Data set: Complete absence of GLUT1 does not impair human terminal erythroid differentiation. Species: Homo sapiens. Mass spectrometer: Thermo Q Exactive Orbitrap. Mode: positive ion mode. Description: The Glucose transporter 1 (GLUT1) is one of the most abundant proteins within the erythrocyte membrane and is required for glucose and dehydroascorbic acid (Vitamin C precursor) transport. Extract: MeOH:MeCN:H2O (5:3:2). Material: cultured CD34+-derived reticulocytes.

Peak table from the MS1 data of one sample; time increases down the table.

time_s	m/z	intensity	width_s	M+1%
63	230.1577	6.6e4	17	-
63	233.1129	2.4e4	5	-
63	161.0807	1.6e4	6	-
63	251.1057	1.4e4	3	-
63	84.0815	1.5e5	60	8
63	233.0917	2.2e4	6	-
63	652.0519	1.8e4	28	-
63	426.9908	1.7e4	24	-
63	331.2836	1.4e4	8	-
64	218.1384	1.0e5	6	-
64	99.0140	5.8e4	3	-
64	78.9983	1.3e4	31	-
64	108.5178	1.2e4	5	-
64	144.1018	1.7e4	49	-
64	87.5057	1.5e4	7	-
64	172.0183	1.2e4	40	-
64	156.0420	9.7e3	4	-
64	234.9328	9.3e3	10	-
65	304.1496	1.3e4	3	-
65	170.0810	1.3e4	7	-
65	210.1122	1.3e4	8	-
65	96.0449	1.3e4	44	-
65	186.1850	1.0e4	3	-
65	608.0878	1.8e5	28	19
65	204.0865	1.2e5	30	-
65	221.0918	8.2e4	7	-
65	630.0701	5.6e4	29	-
65	75.0268	5.5e4	14	-
65	203.0812	5.4e4	6	-
65	584.0879	2.6e4	31	-
65	175.0864	2.4e4	6	-
65	262.1646	1.8e4	5	-
65	606.0835	1.6e4	21	-
65	194.9404	1.2e4	5	-
65	115.0505	1.1e4	24	-
65	188.0915	1.0e4	4	-
66	173.0782	1.0e5	8	-
66	116.0529	9.5e4	18	-
66	151.0964	9.0e4	8	-
66	297.0821	7.2e4	65	-
66	98.0718	6.9e4	60	-
66	99.0141	5.9e4	3	-
66	122.0714	3.3e4	31	-
66	127.0755	2.6e4	27	-
66	232.9798	2.1e4	7	-
66	97.0401	1.7e4	49	-
66	162.0581	1.3e4	3	-
66	187.0574	1.3e4	4	-
66	217.9557	1.2e4	4	-
66	129.9790	1.2e4	8	-
66	189.9620	1.1e4	5	-
66	162.0759	1.1e4	7	-
66	444.0309	1.0e4	14	-
66	87.0923	4.4e4	43	-
66	126.1027	3.3e4	19	-
66	192.0512	1.7e4	11	-
66	662.0068	1.6e4	25	-
66	103.0870	1.5e4	33	-
66	160.0755	1.3e4	13	-
67	111.0920	3.1e4	36	-
67	186.0759	3.2e4	30	-
67	93.0372	1.5e4	28	-
68	87.5063	1.6e4	7	-
68	78.9996	1.6e4	27	-
68	631.0735	1.4e4	18	-
68	205.0899	1.1e4	15	-
68	703.2126	1.0e4	5	-
68	207.9851	8.8e3	9	-
68	405.0088	7.7e4	29	-
68	100.0636	5.7e4	13	-
68	72.0690	3.2e4	14	-
68	85.0403	3.2e4	30	-
68	290.1341	1.6e4	7	-
68	183.1016	1.1e4	8	-
68	181.9925	1.1e4	30	-
69	131.1068	9.9e3	28	-
70	83.5366	2.5e4	50	-
70	363.0404	1.8e4	5	-
71	82.0145	2.8e4	55	-
71	86.0071	2.3e4	52	-
71	127.0750	2.3e4	3	-
71	589.0436	1.8e4	32	-
71	128.1070	2.1e4	14	-
71	373.0458	1.4e4	11	-
72	86.5063	8.3e3	4	-
73	85.0655	9.3e4	55	-
73	87.5055	1.6e4	9	-
73	88.9690	1.3e4	36	-
73	102.0999	1.2e4	45	-
73	239.2365	9.9e3	12	-
73	667.1753	1.3e4	36	-
73	629.1942	1.1e4	12	-
73	422.1583	1.0e4	5	-
73	118.0688	1.0e4	41	-
73	150.0444	1.0e4	6	-
73	184.0967	1.0e4	5	-
73	146.9610	9.0e3	4	-
73	406.0124	8.9e3	4	-
74	85.0767	1.5e5	59	-
74	131.0815	5.4e4	43	-
74	293.1742	1.1e4	36	-
74	89.0716	1.0e4	26	-
74	743.1933	9.9e3	7	-
74	269.2834	9.7e3	6	-
74	103.0506	9.6e3	6	-
74	79.0550	7.8e3	5	-
74	83.0862	8.5e4	66	-
74	126.9721	6.7e4	56	-
74	132.0036	1.9e4	50	-
74	157.9738	1.5e4	42	-
74	345.8931	1.4e4	39	-
74	593.1568	1.1e4	17	-
74	71.0500	1.0e4	33	-
74	146.0810	1.0e4	10	-
74	115.0392	1.0e4	10	-
74	113.0349	8.4e3	3	-
75	217.0657	9.6e3	17	-
75	147.0285	9.0e3	4	-
76	88.1127	1.3e4	11	-
77	106.9923	4.1e4	50	-
77	100.9325	1.7e4	49	-
77	148.0184	1.6e4	45	-
77	285.9167	1.2e4	19	-
77	184.9606	1.1e4	15	-
77	149.9610	1.0e4	8	-
77	247.1285	8.7e4	10	11
77	99.5316	1.6e4	39	-
77	150.0140	1.1e4	31	-
77	331.2837	1.1e4	21	-
78	83.0498	9.2e3	10	-
78	207.9851	1.1e4	16	-
79	116.9765	9.8e3	18	-
79	103.0758	2.3e4	55	-
79	375.9957	1.0e4	10	-
79	447.1164	8.8e3	8	-
80	125.9643	2.0e4	55	-
80	87.5063	1.9e4	9	-
80	197.1534	8.3e3	6	-
80	176.0133	1.5e4	43	-
80	67.0551	1.1e4	33	-
80	373.0462	1.1e4	13	-
80	85.0848	9.9e3	28	-
80	185.9835	9.1e3	3	-
80	79.0550	8.1e3	5	-
80	232.9798	7.0e3	3	-
81	128.0194	4.9e4	52	-
81	595.1354	1.5e4	47	-
81	112.0066	1.0e4	7	-
81	313.2733	8.7e3	3	-
82	98.9561	1.3e4	37	-
82	79.5203	1.2e4	13	-
82	161.0960	1.1e4	26	-
82	183.1017	1.1e4	27	-
82	204.2261	1.0e4	15	-
82	269.2834	9.2e3	5	-
82	97.9693	5.0e4	57	-
82	399.3464	1.6e4	49	-
82	130.1227	1.3e4	50	-
82	119.0817	1.0e4	11	-
82	140.9855	1.0e4	17	-
83	186.1851	8.2e3	4	-
84	209.0919	2.7e4	10	-
84	192.0654	1.2e4	8	-
84	195.0992	1.0e4	26	-
84	537.1657	8.4e3	9	-
84	174.9567	8.0e3	5	-
84	120.0810	2.0e5	12	11
84	84.9604	6.4e4	52	-
84	142.9591	2.2e4	53	-
84	161.0027	1.6e4	24	-
84	88.5038	1.3e4	22	-
84	213.1846	1.2e4	14	-
84	299.0788	1.1e4	34	-
84	155.0702	9.1e3	14	-
84	743.1932	8.9e3	12	-
85	159.9691	2.1e5	49	-
85	79.0186	1.9e5	48	-
85	125.9864	1.2e5	54	-
85	139.9632	6.1e4	54	-
85	154.9668	6.0e4	54	-
85	163.1147	2.8e4	58	-
85	149.0597	1.7e4	18	-
85	100.0248	1.7e4	43	-
85	217.9598	1.0e4	13	-
85	704.2108	9.5e3	19	-
85	684.2019	9.4e3	7	-
85	82.5378	1.5e5	53	-
85	72.9379	5.9e4	62	-
85	120.0238	5.6e4	50	-
85	167.0553	2.9e4	62	-
85	122.0195	2.0e4	49	-
85	128.9711	1.5e4	46	-
85	90.9483	1.4e4	38	-
85	172.1523	1.2e4	41	-
85	239.1486	9.1e3	5	-
86	130.0080	8.6e4	52	-
86	88.0238	3.8e4	42	-
86	102.0135	3.2e4	55	-
86	139.1117	2.9e4	61	-
86	702.2124	1.8e4	54	-
